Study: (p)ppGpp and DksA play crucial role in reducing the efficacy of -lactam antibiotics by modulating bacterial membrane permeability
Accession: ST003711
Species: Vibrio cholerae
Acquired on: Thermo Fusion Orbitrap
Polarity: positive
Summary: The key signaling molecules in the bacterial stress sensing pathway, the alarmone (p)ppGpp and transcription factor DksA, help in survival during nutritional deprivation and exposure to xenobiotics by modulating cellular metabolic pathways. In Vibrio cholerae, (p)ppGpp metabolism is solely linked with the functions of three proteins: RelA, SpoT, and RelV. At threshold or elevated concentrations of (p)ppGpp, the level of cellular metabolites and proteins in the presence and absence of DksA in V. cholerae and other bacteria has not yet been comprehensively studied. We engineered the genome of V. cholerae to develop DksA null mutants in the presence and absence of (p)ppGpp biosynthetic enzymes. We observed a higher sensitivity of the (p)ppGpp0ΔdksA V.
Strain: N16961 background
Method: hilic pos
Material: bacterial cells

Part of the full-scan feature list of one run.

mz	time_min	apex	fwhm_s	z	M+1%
98.071	6.65	8.1e3	41	-	-
110.060	6.65	8.0e3	18	-	-
187.126	6.65	7.8e3	44	-	-
170.096	6.65	7.2e3	27	-	-
199.192	6.65	7.1e3	34	-	-
136.076	6.65	5.8e3	30	-	-
234.178	6.68	4.2e4	349	-	-
263.249	6.68	7.4e3	37	-	-
527.158	6.71	5.6e4	7	-	-
679.065	6.71	4.8e4	7	-	-
487.166	6.71	4.4e4	7	-	-
325.113	6.71	4.3e4	7	-	-
505.176	6.71	3.8e4	7	-	-
210.170	6.71	2.8e4	135	-	-
663.091	6.71	2.6e4	7	-	-
617.065	6.71	2.2e4	7	-	-
213.207	6.71	1.1e4	34	-	-
129.139	6.71	1.0e4	30	-	-
480.676	6.71	9.9e3	27	-	-
276.155	6.71	9.4e3	7	-	-
444.699	6.71	8.5e3	27	-	-
275.848	6.71	6.9e3	23	-	-
176.093	6.71	6.2e3	27	-	-
215.223	6.74	8.4e4	37	-	-
168.150	6.74	3.1e4	14	-	-
215.125	6.74	1.1e4	43	-	-
84.081	6.74	1.1e4	46	-	-
81.045	6.74	7.1e3	28	-	-
75.055	6.74	6.3e3	30	-	-
115.095	6.77	7.1e4	356	-	-
347.193	6.77	5.4e4	7	-	-
391.284	6.77	1.2e4	208	-	-
482.673	6.77	1.0e4	27	-	-
161.129	6.77	1.0e4	9	-	-
144.102	6.77	7.8e3	16	-	-
257.248	6.77	7.0e3	34	-	-
404.699	6.77	6.3e3	21	-	-
438.645	6.77	6.0e3	16	-	-
296.306	6.77	5.9e3	27	-	-
100.076	6.80	9.4e4	9	-	-
286.784	6.80	3.6e4	34	-	-
362.714	6.80	1.9e4	28	-	-
194.147	6.80	1.6e4	137	-	-
316.837	6.80	1.4e4	32	-	-
324.758	6.80	1.4e4	27	-	-
122.071	6.80	9.0e3	9	-	-
372.319	6.80	6.7e3	23	-	-
235.190	6.80	6.6e3	37	-	-
248.829	6.80	6.6e3	14	-	-
98.975	6.80	6.6e3	28	-	-
225.145	6.80	6.2e3	20	-	-
163.133	6.83	5.7e4	104	-	-
113.107	6.83	3.5e4	259	-	-
309.108	6.83	2.6e4	11	-	-
344.743	6.83	2.5e4	25	-	-
306.787	6.83	2.1e4	27	-	-
277.265	6.83	1.9e4	122	-	-
169.134	6.83	1.7e4	194	-	-
297.240	6.83	1.6e4	48	-	-
308.784	6.83	1.6e4	27	-	-
390.769	6.83	1.4e4	28	-	-
292.793	6.83	1.1e4	21	-	-
218.860	6.83	9.6e3	21	-	-
392.767	6.83	7.6e3	23	-	-
537.166	6.83	6.9e3	35	-	-
464.702	6.83	6.6e3	16	-	-
466.699	6.83	6.3e3	18	-	-
364.712	6.83	6.3e3	23	-	-
133.086	6.83	6.1e3	35	-	-
309.227	6.83	5.8e3	34	-	-
279.272	6.86	4.1e4	133	-	-
199.180	6.86	4.0e4	349	-	-
270.810	6.86	3.5e4	30	-	-
275.046	6.86	3.4e4	9	-	-
149.023	6.86	3.1e4	96	-	-
180.904	6.86	2.8e4	30	-	-
96.922	6.86	2.0e4	28	-	-
146.165	6.86	1.9e4	35	-	-
346.740	6.86	1.9e4	27	-	-
313.002	6.86	1.7e4	11	-	-
272.808	6.86	1.6e4	28	-	-
131.082	6.86	1.6e4	53	-	-
287.222	6.86	1.6e4	94	-	-
328.769	6.86	1.3e4	20	-	-
297.028	6.86	1.0e4	7	-	-
274.826	6.86	8.8e3	20	-	-
294.790	6.86	8.6e3	18	-	-
89.060	6.86	8.5e3	41	-	-
350.958	6.86	7.7e3	7	-	-
327.008	6.86	7.4e3	35	-	-
306.300	6.86	6.9e3	41	-	-
422.671	6.86	6.2e3	23	-	-
402.702	6.86	6.2e3	16	-	-
382.717	6.86	6.2e3	21	-	-
284.295	6.86	6.0e3	28	-	-
355.012	6.86	6.0e3	11	-	-
127.050	6.86	5.9e3	25	-	-
371.316	6.88	1.8e4	280	-	-
254.837	6.88	1.6e4	27	-	-
420.673	6.88	1.2e4	20	-	-
